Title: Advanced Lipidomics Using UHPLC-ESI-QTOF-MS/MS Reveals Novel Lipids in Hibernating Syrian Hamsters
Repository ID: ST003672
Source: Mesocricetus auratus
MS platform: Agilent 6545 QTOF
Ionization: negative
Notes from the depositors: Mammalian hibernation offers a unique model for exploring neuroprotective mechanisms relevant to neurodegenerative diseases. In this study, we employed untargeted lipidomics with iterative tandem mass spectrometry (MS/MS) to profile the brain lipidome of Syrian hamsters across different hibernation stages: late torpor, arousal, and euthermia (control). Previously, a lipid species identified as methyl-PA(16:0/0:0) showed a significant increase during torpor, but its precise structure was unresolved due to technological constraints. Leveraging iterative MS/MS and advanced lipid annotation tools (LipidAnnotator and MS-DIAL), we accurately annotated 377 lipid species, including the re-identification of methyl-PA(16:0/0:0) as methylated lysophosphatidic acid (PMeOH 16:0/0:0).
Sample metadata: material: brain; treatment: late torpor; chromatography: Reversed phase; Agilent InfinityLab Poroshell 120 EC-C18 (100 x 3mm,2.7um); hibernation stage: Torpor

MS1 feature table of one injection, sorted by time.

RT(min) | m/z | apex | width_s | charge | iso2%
6.93 | 156.942 | 1.2e3 | 59 | - | -
6.95 | 723.496 | 2.9e3 | 6 | 1 | 16
6.95 | 909.549 | 4.5e3 | 6 | 1 | 20
6.95 | 228.938 | 1.3e3 | 31 | - | -
6.97 | 850.572 | 1.1e3 | 12 | - | -
6.97 | 780.518 | 1.0e3 | 6 | - | -
6.98 | 667.515 | 1.8e3 | 11 | - | -
7.02 | 695.546 | 1.2e3 | 12 | - | -
7.03 | 890.563 | 1.6e3 | 5 | 1 | -
7.03 | 143.991 | 1.6e3 | 33 | - | -
7.04 | 809.509 | 3.8e3 | 6 | 1 | 22
7.05 | 721.502 | 3.6e3 | 6 | 1 | -
7.05 | 711.496 | 1.0e3 | 7 | - | -
7.05 | 116.972 | 1.3e3 | 82 | - | -
7.05 | 345.014 | 9.8e2 | 58 | - | -
7.06 | 622.465 | 1.1e3 | 8 | 1 | -
7.07 | 168.835 | 1.2e3 | 40 | - | -
7.08 | 544.449 | 1.8e3 | 6 | 1 | 37
7.08 | 167.975 | 1.3e3 | 36 | - | -
7.08 | 551.011 | 9.6e2 | 22 | - | -
7.09 | 571.468 | 3.5e3 | 6 | 1 | 9
7.09 | 508.473 | 1.3e3 | 7 | - | -
7.10 | 861.549 | 5.2e3 | 8 | 1 | -
7.10 | 653.499 | 9.5e2 | 12 | - | -
7.13 | 160.934 | 9.5e2 | 30 | - | -
7.15 | 241.216 | 2.2e3 | 25 | 1 | -
7.16 | 699.495 | 3.1e3 | 8 | 1 | 15
7.16 | 529.461 | 2.1e3 | 9 | - | -
7.17 | 460.329 | 2.1e3 | 4 | 1 | -
7.17 | 1007.589 | 1.9e3 | 8 | 1 | -
7.18 | 843.583 | 6.6e3 | 6 | 1 | 16
7.18 | 925.586 | 4.2e3 | 8 | - | -
7.18 | 497.359 | 2.9e3 | 3 | - | -
7.18 | 983.016 | 1.8e3 | 4 | - | -
7.18 | 787.574 | 1.4e3 | 7 | 1 | -
7.19 | 1049.554 | 3.4e3 | 5 | 1 | 22
7.19 | 911.523 | 1.6e3 | 8 | 1 | -
7.19 | 693.530 | 1.4e3 | 5 | 1 | -
7.20 | 967.552 | 7.7e3 | 5 | 1 | 16
7.20 | 673.481 | 4.0e3 | 7 | 1 | 14
7.20 | 1131.559 | 1.8e3 | 5 | 1 | -
7.20 | 738.624 | 1.5e3 | 6 | - | -
7.20 | 711.539 | 1.4e3 | 6 | 1 | -
7.20 | 421.297 | 1.3e3 | 29 | 1 | -
7.20 | 993.530 | 1.3e3 | 6 | 1 | -
7.20 | 581.393 | 2.1e3 | 12 | - | -
7.20 | 859.513 | 2.0e3 | 9 | 1 | -
7.20 | 737.537 | 1.4e3 | 6 | 1 | 50
7.20 | 1089.592 | 1.1e3 | 9 | 1 | -
7.20 | 559.354 | 9.4e2 | 5 | - | -
7.21 | 481.323 | 4.8e3 | 11 | - | -
7.21 | 829.520 | 3.2e3 | 7 | 1 | 19
7.21 | 763.587 | 3.1e3 | 9 | - | -
7.21 | 926.589 | 2.4e3 | 7 | - | -
7.21 | 182.970 | 1.2e3 | 42 | - | -
7.22 | 675.022 | 2.0e3 | 7 | 1 | -
7.22 | 183.005 | 1.4e3 | 7 | - | -
7.23 | 507.354 | 5.0e3 | 11 | - | -
7.23 | 511.017 | 4.4e3 | 7 | 1 | -
7.23 | 347.010 | 3.2e3 | 111 | - | -
7.23 | 116.928 | 2.8e3 | 19 | - | -
7.23 | 523.331 | 2.2e3 | 11 | - | -
7.23 | 717.010 | 1.2e3 | 7 | - | -
7.23 | 388.998 | 1.1e3 | 5 | - | -
7.23 | 799.013 | 1.0e3 | 6 | - | -
7.24 | 659.466 | 4.3e3 | 5 | 1 | 19
7.24 | 593.020 | 3.6e3 | 8 | 1 | -
7.24 | 305.022 | 3.0e3 | 9 | - | -
7.24 | 429.014 | 2.1e3 | 7 | - | -
7.24 | 785.498 | 1.8e3 | 6 | 1 | -
7.24 | 656.976 | 1.5e3 | 5 | - | -
7.24 | 489.317 | 1.3e3 | 6 | - | -
7.24 | 574.972 | 1.3e3 | 7 | - | -
7.24 | 120.924 | 1.2e3 | 7 | - | -
7.24 | 306.996 | 1.2e3 | 6 | - | -
7.24 | 810.530 | 1.1e3 | 6 | - | -
7.24 | 741.507 | 1.1e3 | 5 | - | -
7.24 | 537.342 | 1.1e3 | 6 | - | -
7.24 | 126.058 | 1.0e3 | 11 | - | -
7.24 | 780.966 | 9.5e2 | 7 | - | -
7.25 | 818.533 | 5.9e3 | 5 | 1 | -
7.25 | 387.025 | 4.6e3 | 8 | 1 | -
7.25 | 469.027 | 3.5e3 | 9 | 1 | -
7.25 | 265.147 | 3.2e3 | 6 | 1 | -
7.25 | 452.355 | 2.5e3 | 5 | - | -
7.25 | 172.998 | 2.3e3 | 6 | - | -
7.25 | 742.538 | 2.1e3 | 5 | 1 | -
7.25 | 533.360 | 2.0e3 | 7 | 1 | -
7.25 | 736.499 | 1.3e3 | 6 | - | -
7.25 | 410.966 | 1.3e3 | 5 | - | -
7.25 | 353.203 | 1.1e3 | 7 | - | -
7.25 | 172.002 | 1.0e3 | 6 | - | -
7.25 | 698.964 | 1.0e3 | 5 | - | -
7.25 | 1010.552 | 9.4e2 | 4 | - | -
7.25 | 297.152 | 4.1e3 | 8 | 1 | -
7.25 | 711.496 | 3.5e3 | 7 | 1 | -
7.25 | 127.054 | 3.2e3 | 9 | - | -
7.25 | 393.373 | 2.7e3 | 9 | - | -
7.25 | 775.511 | 2.7e3 | 5 | - | -
7.25 | 149.979 | 2.6e3 | 9 | - | -
7.25 | 309.172 | 2.0e3 | 7 | - | -
7.25 | 983.018 | 1.8e3 | 4 | - | -
7.25 | 928.550 | 1.5e3 | 6 | 1 | 26
7.25 | 485.272 | 1.4e3 | 5 | 1 | -
7.25 | 489.376 | 1.4e3 | 6 | 1 | -
7.25 | 863.570 | 1.3e3 | 6 | - | -
7.25 | 150.999 | 1.2e3 | 5 | - | -
7.25 | 850.572 | 1.2e3 | 5 | 1 | -
7.25 | 471.001 | 1.1e3 | 9 | - | -
7.26 | 319.231 | 4.6e3 | 9 | - | -
7.26 | 776.542 | 4.3e3 | 5 | 1 | 49
7.26 | 124.966 | 3.1e3 | 7 | - | -
7.26 | 846.548 | 2.0e3 | 9 | - | -
7.26 | 492.970 | 2.0e3 | 6 | - | -
7.26 | 1208.463 | 1.2e3 | 6 | 1 | -
7.26 | 365.267 | 1.2e3 | 9 | - | -
7.26 | 561.350 | 1.2e3 | 7 | - | -
7.26 | 535.339 | 9.9e2 | 10 | - | -
7.27 | 803.563 | 4.8e3 | 4 | 1 | 21
7.27 | 740.567 | 4.6e3 | 6 | 1 | -
7.27 | 826.583 | 4.5e3 | 4 | 1 | 15
7.27 | 123.968 | 4.3e3 | 7 | - | -
7.27 | 499.356 | 4.2e3 | 4 | 1 | -
7.27 | 744.519 | 3.6e3 | 6 | 1 | 16
7.27 | 119.924 | 3.4e3 | 8 | - | -
7.27 | 735.496 | 2.6e3 | 6 | - | -
7.27 | 498.358 | 2.5e3 | 5 | - | -
7.27 | 786.569 | 1.6e3 | 5 | - | -
7.27 | 1044.458 | 1.5e3 | 7 | 1 | -
7.27 | 800.588 | 1.4e3 | 5 | 1 | -
7.28 | 1184.520 | 2.3e3 | 7 | 1 | 33
7.28 | 806.575 | 1.9e3 | 4 | 1 | -
7.28 | 419.301 | 1.7e3 | 12 | - | -
7.28 | 482.324 | 1.4e3 | 9 | - | -
7.28 | 1266.523 | 1.3e3 | 6 | 1 | -
7.28 | 920.613 | 1.2e3 | 7 | - | -
7.28 | 825.585 | 1.0e3 | 5 | - | -
7.28 | 1308.511 | 1.0e3 | 6 | 1 | -
7.29 | 1020.516 | 6.6e3 | 8 | 1 | 20
7.29 | 1102.518 | 3.9e3 | 7 | 1 | 21
7.30 | 508.356 | 1.9e3 | 10 | 1 | -
7.31 | 946.500 | 2.1e3 | 13 | 1 | 21
7.31 | 521.367 | 1.5e3 | 14 | 1 | -
7.32 | 832.548 | 6.1e3 | 6 | 1 | -
7.32 | 783.498 | 3.6e3 | 14 | 1 | -
7.32 | 858.516 | 3.2e3 | 12 | - | -
7.32 | 1028.503 | 1.5e3 | 10 | 1 | -
7.32 | 134.894 | 9.6e2 | 8 | - | -
7.33 | 695.545 | 1.2e3 | 9 | 1 | -
7.33 | 878.491 | 1.1e3 | 10 | - | -
7.34 | 864.497 | 4.3e3 | 12 | 1 | -
7.34 | 293.176 | 3.8e3 | 44 | - | -
7.34 | 784.571 | 1.1e3 | 9 | - | -
7.34 | 732.267 | 1.0e3 | 11 | - | -
7.35 | 735.540 | 6.6e3 | 5 | 1 | -
7.35 | 497.359 | 2.8e3 | 10 | - | -
7.35 | 496.363 | 1.8e3 | 5 | - | -
7.35 | 530.465 | 9.7e2 | 11 | - | -
7.36 | 782.494 | 7.4e3 | 14 | - | -
7.36 | 468.302 | 6.8e3 | 71 | - | -
7.36 | 511.349 | 3.8e3 | 241 | - | -
7.36 | 734.532 | 1.2e3 | 7 | - | -
7.36 | 922.521 | 1.0e3 | 11 | 1 | -
7.36 | 403.263 | 9.9e2 | 14 | - | -
7.36 | 221.154 | 9.8e2 | 10 | - | -
7.38 | 534.488 | 5.8e3 | 6 | 1 | 10
7.38 | 648.481 | 3.9e3 | 7 | 1 | -
7.38 | 758.576 | 3.5e3 | 7 | 1 | -
7.38 | 467.409 | 2.8e3 | 24 | - | -
7.38 | 758.533 | 2.8e3 | 9 | 1 | -
7.38 | 964.508 | 1.6e3 | 9 | - | -
7.39 | 459.326 | 5.1e3 | 14 | - | -
7.39 | 620.504 | 2.8e3 | 8 | 1 | -
7.39 | 693.485 | 1.0e3 | 6 | 1 | -
7.40 | 597.484 | 7.3e3 | 8 | 1 | 10
7.40 | 864.574 | 7.3e3 | 7 | 1 | 16
7.40 | 622.487 | 3.1e3 | 10 | 1 | 20
7.41 | 946.577 | 2.2e3 | 6 | 1 | -
7.41 | 339.326 | 1.7e3 | 65 | - | -
7.41 | 279.232 | 1.5e3 | 25 | - | -
7.41 | 1028.580 | 1.0e3 | 6 | 1 | -
7.42 | 773.533 | 5.0e3 | 10 | 1 | 17
7.42 | 570.465 | 2.6e3 | 8 | 1 | 53
7.43 | 101.933 | 2.5e3 | 10 | - | -
7.43 | 1572.898 | 1.7e3 | 7 | 1 | 44
7.43 | 815.957 | 1.0e3 | 6 | 2 | -
7.45 | 353.342 | 1.3e3 | 22 | 1 | -
7.45 | 396.315 | 1.1e3 | 25 | - | -
7.46 | 770.533 | 4.9e3 | 8 | 1 | 16
7.47 | 718.538 | 1.1e3 | 6 | - | -
7.48 | 951.602 | 1.5e3 | 6 | 1 | -
7.48 | 687.496 | 1.3e3 | 6 | 1 | -
7.49 | 797.533 | 3.8e3 | 6 | 1 | 17
7.49 | 869.599 | 2.2e3 | 7 | 1 | 17
7.49 | 395.313 | 2.8e3 | 44 | - | -
7.49 | 898.558 | 9.8e2 | 8 | - | -
7.50 | 719.544 | 1.5e3 | 7 | - | -
7.50 | 727.451 | 1.1e3 | 7 | - | -
7.50 | 1175.775 | 1.1e3 | 7 | 1 | -
7.51 | 1118.570 | 1.3e3 | 6 | 1 | -
7.51 | 894.542 | 1.1e3 | 7 | 1 | -
7.51 | 831.437 | 1.1e3 | 10 | 1 | -
7.52 | 954.565 | 4.7e3 | 8 | 1 | 17
7.52 | 1036.568 | 2.3e3 | 9 | 1 | 24
7.52 | 816.556 | 1.4e3 | 10 | 1 | -
7.53 | 794.533 | 3.6e3 | 6 | 1 | 15
7.54 | 110.007 | 1.5e3 | 29 | - | -
7.54 | 972.515 | 1.1e3 | 18 | - | -
7.56 | 809.514 | 2.1e3 | 16 | - | -
7.57 | 788.534 | 2.1e3 | 22 | - | -
7.59 | 890.512 | 2.1e3 | 16 | 1 | 23
7.59 | 501.415 | 3.3e3 | 7 | 1 | -
7.59 | 870.504 | 1.2e3 | 7 | - | -
7.60 | 111.004 | 2.4e3 | 79 | - | -
7.60 | 131.034 | 1.5e3 | 18 | - | -
7.60 | 1008.515 | 1.5e3 | 7 | 1 | -
7.61 | 808.547 | 6.0e3 | 6 | 1 | -
7.61 | 808.510 | 4.2e3 | 18 | - | -
7.61 | 926.513 | 3.1e3 | 7 | 1 | 17
7.62 | 468.281 | 3.4e3 | 7 | - | -
7.65 | 517.297 | 1.1e3 | 77 | - | -
7.66 | 711.496 | 1.5e3 | 8 | - | -
7.69 | 932.574 | 3.0e3 | 7 | 1 | -
7.69 | 607.493 | 1.7e3 | 8 | - | -
7.69 | 519.286 | 1.2e3 | 72 | - | -
7.70 | 810.586 | 1.6e3 | 7 | 1 | -
7.71 | 784.593 | 3.7e3 | 7 | 1 | -
7.71 | 121.029 | 1.4e3 | 44 | - | -
7.72 | 922.578 | 2.8e3 | 8 | 1 | 22
7.72 | 812.538 | 1.2e3 | 14 | - | -
7.74 | 810.528 | 4.4e3 | 20 | - | -
7.74 | 737.512 | 2.8e3 | 8 | - | -
7.74 | 832.509 | 1.3e3 | 18 | - | -
7.74 | 1004.580 | 1.2e3 | 8 | - | -
7.75 | 620.525 | 2.0e3 | 12 | - | -
7.75 | 958.589 | 1.9e3 | 7 | - | -
7.76 | 811.532 | 2.5e3 | 17 | - | -
7.78 | 443.259 | 1.2e3 | 94 | - | -
7.78 | 959.592 | 1.2e3 | 7 | - | -
7.79 | 468.281 | 2.8e3 | 2 | - | -
7.81 | 614.535 | 1.3e3 | 6 | 1 | -
7.82 | 763.596 | 1.8e3 | 8 | 1 | 15
7.82 | 887.565 | 9.6e2 | 7 | 1 | -
7.83 | 798.564 | 1.3e3 | 8 | 1 | -
7.83 | 657.509 | 1.1e3 | 8 | 1 | 29
7.84 | 382.376 | 2.3e3 | 37 | - | -
7.87 | 843.514 | 1.3e3 | 7 | - | -
7.89 | 582.509 | 2.5e3 | 7 | 1 | -
7.90 | 468.281 | 2.8e3 | 5 | - | -
7.93 | 381.373 | 7.8e3 | 37 | - | -
7.93 | 933.505 | 3.2e3 | 9 | 1 | -
7.93 | 772.479 | 1.3e3 | 8 | - | -
7.93 | 745.454 | 9.8e2 | 8 | - | -
7.94 | 851.502 | 7.2e3 | 8 | 1 | 15
7.94 | 898.578 | 3.2e3 | 10 | 1 | -
7.94 | 787.421 | 2.0e3 | 6 | 1 | 20
7.94 | 1015.507 | 1.7e3 | 8 | - | -
7.94 | 115.920 | 1.6e3 | 84 | - | -
7.94 | 1375.999 | 1.0e3 | 6 | 1 | 42
7.94 | 981.581 | 9.9e2 | 15 | - | -
7.95 | 820.510 | 3.7e3 | 8 | 1 | -
7.95 | 801.489 | 2.9e3 | 8 | 1 | 19
7.95 | 902.513 | 1.6e3 | 8 | 1 | -
7.96 | 750.491 | 1.0e3 | 9 | 1 | -
8.00 | 468.281 | 3.1e3 | 6 | - | -
8.00 | 667.514 | 1.5e3 | 38 | - | -
8.01 | 775.597 | 2.0e3 | 8 | 1 | 20
8.01 | 760.593 | 1.1e3 | 8 | 1 | -
8.02 | 916.578 | 1.8e3 | 7 | 1 | 25
8.04 | 728.522 | 1.4e3 | 8 | - | -
8.07 | 675.496 | 4.1e3 | 8 | 1 | 13
8.09 | 942.586 | 1.1e3 | 8 | 1 | -
8.10 | 778.559 | 4.1e3 | 8 | 1 | 18
8.12 | 863.597 | 1.2e3 | 8 | - | -
8.13 | 471.280 | 1.3e3 | 56 | - | -
8.15 | 742.538 | 2.0e3 | 9 | 1 | -
8.15 | 878.518 | 9.6e2 | 9 | 1 | -
8.16 | 180.939 | 1.0e3 | 18 | - | -
8.17 | 822.506 | 1.1e3 | 22 | - | -
8.18 | 481.425 | 2.6e3 | 33 | - | -
8.18 | 877.517 | 1.2e3 | 10 | - | -
8.19 | 775.527 | 2.3e3 | 8 | 1 | -
8.19 | 819.514 | 1.7e3 | 8 | - | -
8.19 | 764.520 | 1.6e3 | 10 | 1 | -
8.19 | 146.967 | 1.6e3 | 39 | - | -
8.19 | 176.949 | 1.0e3 | 78 | - | -
8.20 | 761.540 | 3.2e3 | 6 | - | -
8.23 | 754.538 | 4.0e3 | 8 | 1 | 18
8.24 | 101.966 | 1.9e3 | 81 | - | -
8.24 | 762.543 | 1.5e3 | 7 | - | -
8.26 | 143.991 | 1.4e3 | 39 | - | -
8.26 | 609.529 | 1.2e3 | 7 | - | -
8.27 | 468.281 | 2.9e3 | 20 | - | -
8.27 | 228.938 | 1.3e3 | 36 | - | -
8.28 | 783.515 | 4.4e3 | 8 | 1 | -
8.29 | 608.525 | 2.8e3 | 7 | - | -
8.29 | 838.552 | 3.3e3 | 7 | 1 | -
8.30 | 865.518 | 2.0e3 | 8 | 1 | 20
8.30 | 888.569 | 1.3e3 | 6 | 1 | -
8.30 | 934.589 | 1.3e3 | 7 | 1 | 27
8.31 | 847.560 | 1.1e3 | 9 | - | -
8.31 | 947.519 | 1.1e3 | 7 | 1 | -
8.32 | 837.548 | 5.9e3 | 8 | - | -
8.33 | 887.567 | 2.1e3 | 7 | - | -
8.33 | 156.942 | 1.2e3 | 78 | - | -
8.34 | 168.971 | 4.5e3 | 98 | - | -
8.37 | 768.554 | 6.4e3 | 10 | 1 | 15
8.37 | 172.830 | 1.1e3 | 43 | - | -
8.38 | 804.575 | 5.4e3 | 10 | - | -
8.38 | 675.021 | 9.5e2 | 55 | - | -
8.38 | 555.441 | 9.5e2 | 9 | 1 | -
8.39 | 860.591 | 3.6e3 | 8 | 1 | -
8.39 | 878.602 | 7.3e3 | 8 | 1 | 19
8.39 | 521.274 | 2.0e3 | 95 | - | -
8.40 | 805.578 | 2.6e3 | 10 | 1 | -
8.40 | 792.553 | 1.0e3 | 8 | 1 | -
8.41 | 482.428 | 9.6e2 | 28 | - | -
8.42 | 509.374 | 1.0e3 | 10 | 1 | -
8.44 | 774.528 | 2.1e3 | 16 | - | -
8.45 | 842.591 | 1.4e3 | 12 | - | -
8.45 | 102.965 | 1.3e3 | 5 | - | -
8.45 | 910.517 | 1.1e3 | 8 | - | -
8.46 | 829.518 | 1.4e3 | 7 | 1 | -
8.46 | 968.606 | 9.6e2 | 9 | 1 | -
8.48 | 1006.009 | 1.3e3 | 58 | - | -
8.49 | 787.556 | 3.3e3 | 8 | 1 | -
8.49 | 828.515 | 2.9e3 | 8 | - | -
8.50 | 167.975 | 1.3e3 | 41 | - | -
8.51 | 776.524 | 1.4e3 | 9 | - | -
8.53 | 858.525 | 1.1e3 | 18 | 1 | 26
8.54 | 866.587 | 1.5e3 | 10 | - | -
8.54 | 889.639 | 1.4e3 | 8 | - | -
8.55 | 752.531 | 1.7e3 | 8 | 1 | -
8.56 | 116.972 | 1.0e3 | 55 | - | -
8.57 | 945.567 | 2.0e3 | 10 | - | -
8.58 | 1027.570 | 1.3e3 | 10 | 1 | -
8.59 | 751.528 | 3.4e3 | 8 | - | -
8.59 | 946.573 | 1.2e3 | 11 | 1 | -
8.60 | 120.039 | 1.1e3 | 121 | - | -
8.62 | 170.832 | 1.4e3 | 43 | - | -
8.63 | 836.544 | 2.8e3 | 20 | - | -
8.66 | 837.544 | 2.8e3 | 11 | - | -
8.66 | 918.595 | 1.3e3 | 7 | - | -
8.66 | 158.938 | 1.1e3 | 58 | - | -
8.67 | 839.595 | 1.2e3 | 8 | - | -
8.67 | 889.581 | 1.0e3 | 12 | - | -
8.70 | 838.547 | 1.3e3 | 11 | - | -
8.71 | 468.282 | 3.6e3 | 19 | - | -
8.71 | 824.509 | 1.2e3 | 8 | 1 | -
8.71 | 681.530 | 1.1e3 | 41 | - | -
8.72 | 988.592 | 3.3e3 | 9 | 1 | 18
8.72 | 768.580 | 1.3e3 | 7 | 1 | -
8.72 | 842.612 | 9.9e2 | 7 | 1 | -
8.72 | 862.518 | 9.4e2 | 7 | - | -
8.73 | 808.592 | 7.6e3 | 7 | 1 | 14
8.73 | 824.586 | 4.4e3 | 8 | 1 | -
8.73 | 966.610 | 3.8e3 | 10 | 1 | -
8.73 | 827.602 | 3.8e3 | 6 | - | -
8.73 | 788.586 | 3.7e3 | 7 | 1 | -
8.73 | 902.566 | 3.6e3 | 6 | 1 | 27
8.73 | 826.547 | 1.4e3 | 8 | - | -
8.73 | 1070.595 | 1.3e3 | 9 | 1 | -
8.74 | 941.003 | 4.8e3 | 99 | - | -
8.74 | 874.534 | 2.8e3 | 7 | 1 | 22
8.74 | 906.590 | 2.7e3 | 9 | 1 | 20
8.74 | 1112.582 | 1.2e3 | 10 | - | -
8.74 | 822.511 | 1.1e3 | 7 | 1 | -
8.75 | 470.277 | 3.3e3 | 85 | - | -
8.75 | 904.618 | 2.5e3 | 10 | 1 | -
8.76 | 764.522 | 2.2e3 | 8 | 1 | -
8.79 | 748.528 | 2.4e3 | 10 | 1 | 20
8.82 | 182.970 | 1.1e3 | 59 | - | -
8.83 | 715.973 | 1.8e3 | 92 | - | -
8.83 | 147.004 | 1.8e3 | 61 | - | -
8.84 | 593.019 | 1.9e3 | 57 | - | -
8.84 | 228.938 | 1.1e3 | 7 | - | -
8.88 | 158.974 | 1.5e3 | 11 | - | -
8.88 | 668.455 | 1.4e3 | 7 | - | -
8.88 | 804.516 | 1.4e3 | 8 | 1 | -
8.88 | 669.458 | 1.2e3 | 10 | 1 | -
8.89 | 616.430 | 1.6e3 | 7 | 1 | 101
8.89 | 696.486 | 1.5e3 | 8 | 1 | -
8.89 | 102.974 | 1.0e3 | 59 | - | -
8.91 | 722.512 | 6.7e3 | 10 | 1 | 13
8.91 | 621.523 | 2.9e3 | 9 | - | -
8.91 | 820.775 | 1.6e3 | 8 | 1 | -
8.92 | 701.511 | 2.6e3 | 12 | 1 | -
8.93 | 792.744 | 1.5e3 | 8 | - | -
8.94 | 582.508 | 1.1e3 | 7 | - | -
8.94 | 1057.602 | 1.0e3 | 7 | 1 | -
8.96 | 893.597 | 3.5e3 | 7 | 1 | -
8.96 | 624.504 | 1.9e3 | 6 | 1 | -
8.96 | 975.600 | 1.8e3 | 6 | 1 | 23
8.96 | 471.334 | 1.5e3 | 48 | - | -
8.96 | 847.569 | 1.5e3 | 8 | - | -
8.96 | 1199.626 | 1.2e3 | 6 | 1 | -
8.97 | 1035.620 | 6.5e3 | 6 | 1 | 17
8.97 | 1117.623 | 2.7e3 | 6 | 1 | 21
8.97 | 765.567 | 2.6e3 | 8 | - | -
8.97 | 897.609 | 2.2e3 | 8 | 1 | -
